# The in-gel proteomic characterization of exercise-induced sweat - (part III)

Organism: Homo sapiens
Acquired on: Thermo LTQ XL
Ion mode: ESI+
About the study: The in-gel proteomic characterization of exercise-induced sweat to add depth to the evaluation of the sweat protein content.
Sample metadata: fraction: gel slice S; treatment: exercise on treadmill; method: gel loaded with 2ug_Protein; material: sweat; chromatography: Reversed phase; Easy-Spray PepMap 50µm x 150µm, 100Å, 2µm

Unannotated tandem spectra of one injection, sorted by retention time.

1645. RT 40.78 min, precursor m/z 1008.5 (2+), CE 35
601.4 (8) 658.4 (9) 714.7 (8) 758.5 (21) 780.0 (8) 828.5 (8) 836.9 (74) 845.5 (19) 894.4 (7) 932.6 (46) 933.6 (15) 942.9 (12) 950.9 (8) 951.6 (100) 971.6 (36) 972.7 (13) 990.9 (21) 991.9 (12) 1045.7 (47) 1046.7 (14) 1084.7 (22) 1085.6 (7) 1171.7 (10) 1201.7 (43) 1202.8 (21) 1314.9 (15) 1315.9 (8) 1428.1 (8)

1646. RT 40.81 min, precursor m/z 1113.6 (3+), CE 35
758.6 (17) 836.8 (32) 845.5 (19) 932.5 (35) 938.5 (21) 951.1 (21) 951.9 (23) 953.6 (9) 959.2 (34) 998.8 (36) 999.4 (9) 1032.5 (10) 1038.6 (29) 1045.6 (31) 1095.7 (9) 1201.2 (55) 1201.9 (88) 1202.7 (18) 1203.9 (13) 1204.7 (11) 1250.5 (11) 1259.1 (28) 1315.0 (10) 1333.2 (10) 1429.4 (47) 1437.3 (18) 1437.9 (95) 1438.6 (100)

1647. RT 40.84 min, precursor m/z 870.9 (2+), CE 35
387.2 (13) 402.4 (43) 515.4 (44) 628.5 (25) 686.3 (14) 715.6 (60) 797.4 (15) 804.2 (11) 807.7 (25) 816.5 (63) 817.2 (42) 828.6 (32) 830.2 (45) 839.0 (100) 839.7 (15) 850.1 (16) 852.9 (73) 853.6 (29) 862.0 (13) 991.7 (50) 1106.7 (31) 1208.7 (13) 1226.7 (11) 1235.8 (20) 1336.8 (76) 1337.9 (17) 1339.7 (22) 1496.8 (18)

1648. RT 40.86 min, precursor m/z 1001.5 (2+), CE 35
572.2 (9) 594.8 (10) 685.2 (16) 702.4 (9) 758.6 (33) 773.0 (9) 829.6 (58) 830.2 (36) 845.6 (29) 887.3 (9) 932.6 (74) 933.6 (23) 934.9 (9) 935.8 (15) 944.3 (100) 945.4 (13) 980.1 (10) 981.1 (10) 983.6 (35) 984.4 (23) 1045.6 (73) 1046.7 (31) 1070.7 (18) 1157.7 (9) 1187.9 (47) 1188.9 (22) 1300.9 (28) 1414.0 (11)

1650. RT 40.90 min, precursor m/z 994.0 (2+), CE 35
498.4 (7) 515.3 (43) 602.4 (23) 802.3 (7) 853.5 (20) 862.5 (28) 871.7 (25) 901.0 (10) 901.7 (6) 910.2 (50) 919.1 (87) 928.1 (57) 958.8 (17) 967.5 (6) 976.1 (23) 976.8 (15) 1071.8 (6) 1113.7 (8) 1157.4 (8) 1185.8 (18) 1298.7 (29) 1315.9 (7) 1367.8 (12) 1385.9 (65) 1436.8 (8) 1454.8 (53) 1472.8 (100) 1640.9 (14)

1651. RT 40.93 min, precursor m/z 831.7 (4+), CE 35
379.9 (17) 596.7 (18) 605.7 (18) 639.4 (14) 653.6 (14) 707.8 (17) 758.5 (49) 759.6 (27) 760.6 (20) 773.3 (38) 780.3 (29) 798.4 (21) 814.3 (20) 815.6 (18) 816.7 (28) 818.7 (100) 882.1 (20) 932.7 (17) 944.1 (15) 1001.6 (46) 1002.3 (35) 1009.0 (21) 1045.7 (15) 1058.5 (40) 1069.7 (16) 1108.9 (19) 1240.6 (13) 1284.1 (15)

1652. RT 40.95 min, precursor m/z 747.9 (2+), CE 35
545.1 (5) 554.5 (6) 575.3 (10) 579.5 (12) 593.3 (4) 602.7 (7) 609.9 (4) 611.1 (8) 612.0 (5) 618.9 (12) 633.1 (3) 645.6 (6) 650.7 (13) 654.5 (18) 659.5 (45) 668.4 (100) 716.0 (4) 725.0 (10) 729.3 (11) 730.3 (8) 731.1 (4) 757.5 (4) 822.5 (4) 858.4 (3) 921.6 (7) 973.6 (4) 1034.7 (6) 1150.0 (6)

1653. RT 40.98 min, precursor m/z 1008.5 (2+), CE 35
601.5 (8) 714.7 (7) 758.5 (24) 780.2 (18) 827.8 (9) 836.8 (75) 845.7 (20) 894.2 (13) 932.5 (49) 933.5 (10) 942.9 (13) 951.3 (100) 971.6 (47) 972.8 (12) 976.2 (9) 990.8 (25) 991.8 (12) 1045.7 (55) 1046.8 (11) 1084.6 (21) 1085.6 (9) 1153.7 (8) 1201.8 (55) 1202.8 (13) 1240.9 (10) 1314.9 (16) 1316.0 (8) 1428.1 (8)

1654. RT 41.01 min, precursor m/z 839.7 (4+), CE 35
653.2 (8) 661.8 (8) 758.5 (48) 759.5 (15) 764.9 (19) 770.6 (73) 780.4 (12) 802.7 (13) 803.4 (9) 808.1 (12) 808.8 (27) 816.7 (12) 821.1 (28) 822.0 (20) 824.9 (11) 826.1 (100) 860.4 (19) 896.6 (19) 932.5 (12) 958.9 (10) 987.6 (9) 998.9 (18) 1016.3 (14) 1055.5 (9) 1074.2 (10) 1212.1 (12) 1255.8 (9) 1299.1 (26)

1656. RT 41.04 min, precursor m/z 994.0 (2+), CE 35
515.4 (51) 602.4 (30) 802.6 (16) 853.9 (14) 862.6 (30) 871.7 (36) 901.2 (13) 910.3 (68) 919.3 (100) 928.0 (38) 928.7 (33) 958.7 (38) 967.9 (16) 976.1 (23) 976.8 (53) 977.7 (17) 1157.5 (18) 1185.1 (12) 1185.8 (14) 1298.9 (34) 1299.9 (12) 1385.8 (60) 1386.9 (29) 1454.9 (46) 1456.0 (20) 1472.9 (99) 1474.0 (36) 1640.9 (14)

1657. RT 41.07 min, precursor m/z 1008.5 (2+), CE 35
601.5 (8) 657.9 (7) 702.3 (7) 714.6 (7) 758.4 (24) 780.0 (10) 827.4 (7) 836.8 (100) 845.6 (29) 932.6 (63) 933.6 (14) 942.7 (14) 951.3 (99) 971.7 (54) 972.7 (9) 976.5 (13) 990.7 (24) 991.5 (17) 1045.6 (60) 1046.6 (14) 1084.7 (27) 1085.8 (7) 1171.7 (11) 1201.8 (59) 1202.9 (17) 1240.7 (10) 1314.8 (16) 1428.0 (6)

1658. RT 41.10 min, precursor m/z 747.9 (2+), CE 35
522.9 (4) 536.8 (6) 575.4 (9) 579.3 (8) 593.3 (5) 602.4 (6) 610.0 (8) 611.2 (5) 612.0 (5) 618.9 (10) 625.3 (4) 634.3 (5) 650.6 (7) 654.5 (20) 659.5 (40) 668.4 (100) 710.9 (6) 716.0 (5) 724.9 (9) 729.1 (15) 729.7 (4) 730.3 (7) 733.1 (4) 921.6 (5) 973.5 (5) 1034.6 (9) 1072.7 (4) 1149.7 (4)

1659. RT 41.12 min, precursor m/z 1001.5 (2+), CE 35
571.8 (16) 700.6 (14) 702.4 (16) 758.5 (46) 759.6 (20) 773.3 (22) 829.6 (58) 830.2 (46) 845.6 (44) 846.6 (16) 932.6 (99) 933.6 (38) 935.5 (16) 943.3 (18) 944.1 (80) 944.8 (100) 970.1 (15) 983.5 (33) 984.3 (43) 1027.7 (14) 1045.7 (85) 1046.7 (41) 1070.6 (41) 1157.6 (19) 1187.8 (73) 1188.9 (38) 1300.9 (42) 1301.9 (15)

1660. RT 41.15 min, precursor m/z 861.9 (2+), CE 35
402.3 (22) 641.3 (16) 715.6 (29) 732.3 (75) 733.4 (27) 738.8 (16) 747.2 (46) 798.1 (26) 812.0 (17) 826.3 (18) 828.5 (50) 829.8 (36) 831.2 (39) 840.9 (25) 842.2 (17) 842.9 (43) 843.6 (94) 844.7 (24) 991.7 (100) 992.7 (25) 1106.8 (40) 1107.8 (18) 1145.4 (17) 1235.9 (22) 1336.7 (26) 1479.8 (22) 1496.8 (37) 1497.9 (18)

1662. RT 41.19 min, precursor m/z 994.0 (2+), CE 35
515.4 (34) 602.4 (13) 802.4 (10) 832.0 (8) 835.6 (10) 853.9 (9) 862.5 (29) 871.6 (15) 910.1 (51) 919.2 (100) 928.1 (42) 958.7 (15) 975.3 (9) 976.4 (51) 977.6 (12) 979.1 (8) 1029.7 (8) 1078.6 (11) 1113.7 (14) 1157.2 (18) 1158.0 (11) 1185.4 (20) 1298.8 (24) 1385.8 (47) 1436.8 (11) 1454.8 (37) 1472.7 (59) 1640.9 (11)

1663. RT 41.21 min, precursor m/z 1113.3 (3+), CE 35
758.6 (13) 836.9 (19) 845.5 (13) 932.5 (21) 933.7 (10) 951.4 (27) 953.3 (9) 959.1 (29) 998.9 (32) 1004.5 (9) 1038.3 (15) 1045.7 (26) 1096.1 (9) 1147.7 (14) 1201.2 (24) 1201.9 (61) 1202.8 (27) 1204.2 (21) 1258.6 (11) 1259.2 (9) 1332.7 (11) 1389.5 (20) 1428.8 (22) 1429.6 (43) 1437.7 (100) 1438.4 (69) 1439.1 (10) 1540.0 (23)

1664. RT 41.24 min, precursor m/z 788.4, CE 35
312.5 (2) 394.0 (3) 411.0 (17) 471.0 (6) 511.6 (3) 524.3 (11) 526.1 (3) 546.3 (4) 558.2 (8) 611.3 (11) 612.5 (3) 621.5 (4) 622.3 (4) 629.2 (4) 639.3 (85) 650.0 (4) 657.3 (100) 674.1 (5) 730.4 (2) 752.2 (4) 752.9 (3) 756.0 (11) 756.8 (7) 758.6 (2) 769.8 (13) 770.6 (12) 775.6 (3) 776.6 (2)

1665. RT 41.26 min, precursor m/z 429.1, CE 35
318.9 (7) 341.0 (100) 357.8 (4) 358.7 (9) 383.1 (2) 409.0 (2) 410.1 (5) 411.1 (16)

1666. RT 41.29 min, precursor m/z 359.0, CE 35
212.1 (6) 237.0 (3) 245.2 (5) 246.2 (3) 262.2 (3) 265.0 (4) 268.1 (8) 269.1 (13) 270.0 (25) 271.1 (10) 287.3 (4) 288.1 (3) 289.1 (3) 295.0 (2) 299.3 (3) 314.3 (5) 315.1 (5) 318.1 (4) 322.9 (7) 326.9 (9) 330.2 (3) 331.1 (3) 339.3 (7) 340.5 (46) 341.1 (100) 342.2 (11) 343.1 (5) 358.8 (8)

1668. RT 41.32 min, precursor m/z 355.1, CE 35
267.0 (100) 284.9 (17) 336.3 (3) 337.1 (5) 338.9 (5)

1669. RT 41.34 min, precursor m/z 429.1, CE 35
209.0 (2) 318.9 (6) 341.0 (100) 358.5 (11) 410.2 (4) 411.1 (11)

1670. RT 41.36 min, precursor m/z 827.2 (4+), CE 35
707.8 (33) 712.8 (26) 758.5 (52) 773.0 (100) 773.8 (40) 780.4 (29) 789.5 (24) 790.9 (35) 806.2 (24) 807.5 (30) 808.9 (54) 809.7 (58) 810.4 (39) 811.9 (44) 812.8 (24) 814.3 (50) 929.5 (27) 932.5 (38) 938.9 (26) 944.0 (23) 948.1 (56) 948.9 (28) 993.1 (25) 1000.3 (26) 1001.7 (64) 1002.4 (47) 1037.0 (22) 1057.9 (23)

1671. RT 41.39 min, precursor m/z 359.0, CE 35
212.1 (2) 245.0 (3) 265.0 (5) 268.1 (5) 269.1 (7) 270.0 (14) 271.0 (8) 272.9 (3) 288.1 (2) 288.9 (4) 301.0 (3) 313.2 (3) 315.0 (4) 318.0 (3) 322.5 (3) 323.2 (4) 327.0 (8) 331.1 (3) 339.0 (4) 341.0 (100) 342.1 (11) 343.1 (5) 359.1 (4)

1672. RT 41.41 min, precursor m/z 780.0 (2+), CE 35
514.4 (48) 599.3 (16) 601.6 (54) 627.4 (49) 643.2 (15) 657.4 (17) 658.2 (54) 664.4 (24) 666.3 (15) 714.7 (18) 734.2 (18) 741.7 (19) 743.2 (18) 744.4 (18) 751.5 (34) 758.5 (48) 759.3 (13) 761.3 (57) 762.3 (67) 763.4 (18) 765.3 (15) 771.0 (32) 845.6 (40) 932.6 (100) 933.5 (29) 1045.7 (83) 1046.7 (29) 1202.1 (22)

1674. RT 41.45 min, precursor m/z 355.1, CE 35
267.1 (100) 285.0 (13) 336.9 (8) 339.0 (4)

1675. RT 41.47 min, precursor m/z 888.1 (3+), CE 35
601.7 (28) 714.8 (20) 758.5 (33) 780.5 (21) 795.3 (14) 836.8 (31) 845.6 (19) 865.8 (14) 869.7 (14) 870.5 (25) 871.2 (87) 876.6 (100) 877.3 (30) 932.7 (31) 951.5 (59) 1000.4 (12) 1008.7 (82) 1009.3 (97) 1045.8 (11) 1056.6 (12) 1065.5 (97) 1066.2 (12) 1115.7 (27) 1116.4 (38) 1173.0 (51) 1192.8 (20) 1201.5 (71) 1202.2 (27)

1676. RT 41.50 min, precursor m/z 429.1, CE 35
318.9 (6) 341.0 (100) 358.1 (5) 358.7 (7) 410.4 (6) 411.2 (13)

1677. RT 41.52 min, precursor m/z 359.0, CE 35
212.2 (5) 237.0 (2) 245.2 (4) 259.1 (4) 267.2 (3) 268.1 (10) 269.1 (12) 270.0 (15) 271.0 (8) 288.0 (3) 298.6 (3) 300.0 (2) 301.1 (2) 314.2 (5) 315.0 (9) 317.2 (6) 318.1 (5) 323.2 (5) 327.0 (8) 329.1 (2) 330.9 (6) 339.2 (6) 340.3 (23) 341.0 (100) 342.1 (12) 343.1 (3) 344.6 (2) 359.1 (6)

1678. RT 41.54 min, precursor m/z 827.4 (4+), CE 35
379.9 (18) 639.7 (22) 707.8 (22) 758.6 (40) 759.6 (19) 771.4 (19) 773.1 (58) 773.8 (53) 781.6 (23) 807.3 (28) 808.8 (32) 809.7 (61) 810.4 (51) 812.3 (19) 814.2 (48) 816.5 (30) 817.3 (26) 882.9 (20) 939.7 (20) 944.6 (34) 993.1 (37) 993.9 (30) 1001.7 (71) 1002.5 (41) 1027.6 (27) 1028.3 (26) 1037.1 (100) 1058.4 (22)

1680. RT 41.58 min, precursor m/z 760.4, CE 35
383.1 (5) 443.2 (3) 496.1 (7) 512.1 (3) 530.3 (5) 546.4 (2) 583.3 (2) 593.3 (3) 594.3 (2) 601.3 (4) 611.2 (62) 629.3 (100) 741.4 (3) 742.4 (15)
